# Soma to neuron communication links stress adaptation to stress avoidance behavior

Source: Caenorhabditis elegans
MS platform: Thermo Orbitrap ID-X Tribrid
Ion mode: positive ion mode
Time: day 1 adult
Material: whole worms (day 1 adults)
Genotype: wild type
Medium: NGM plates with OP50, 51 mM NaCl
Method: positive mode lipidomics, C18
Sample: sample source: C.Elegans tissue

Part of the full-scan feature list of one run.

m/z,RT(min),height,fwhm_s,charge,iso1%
344.207,2.73,2.4e5,143,-,-
592.327,2.73,2.2e5,8,-,-
1165.746,2.75,1.3e6,14,1,71
346.274,2.75,4.9e5,12,1,26
424.363,2.75,4.3e5,24,1,21
389.254,2.75,3.3e5,15,3,72
388.233,2.75,2.3e5,313,-,-
700.418,2.75,1.8e5,20,1,49
515.384,2.75,1.6e5,6,1,53
304.212,2.75,1.6e5,141,-,-
676.417,2.75,1.5e5,12,-,-
662.402,2.78,2.6e5,20,1,45
502.374,2.78,2.3e5,15,-,-
318.227,2.78,1.8e5,53,-,-
548.379,2.78,1.5e5,14,-,-
325.274,2.80,3.2e5,14,-,-
506.333,2.80,1.6e5,79,-,-
332.170,2.80,1.5e5,138,-,-
504.308,2.83,1.5e6,8,1,30
458.347,2.83,2.1e5,20,-,-
908.620,2.83,1.8e5,8,-,-
530.321,2.85,1.1e6,9,1,27
644.392,2.85,4.6e5,26,-,-
307.263,2.85,3.0e5,32,-,-
568.337,2.85,2.6e5,9,-,-
281.247,2.85,2.2e5,142,-,-
380.337,2.85,2.1e5,24,-,-
363.310,2.85,1.7e5,29,-,-
456.368,2.85,1.5e5,59,-,-
786.503,2.88,5.8e5,11,1,45
592.359,2.88,2.2e5,14,-,-
608.392,2.88,1.7e5,12,-,-
732.423,2.88,1.6e5,18,-,-
400.342,2.90,1.4e6,9,1,24
393.755,2.90,2.4e5,9,-,-
708.424,2.93,3.9e5,20,-,-
570.824,2.93,3.5e5,8,-,-
272.258,2.93,3.2e5,11,-,-
506.296,2.93,1.9e5,65,-,-
322.274,2.95,6.4e5,11,1,16
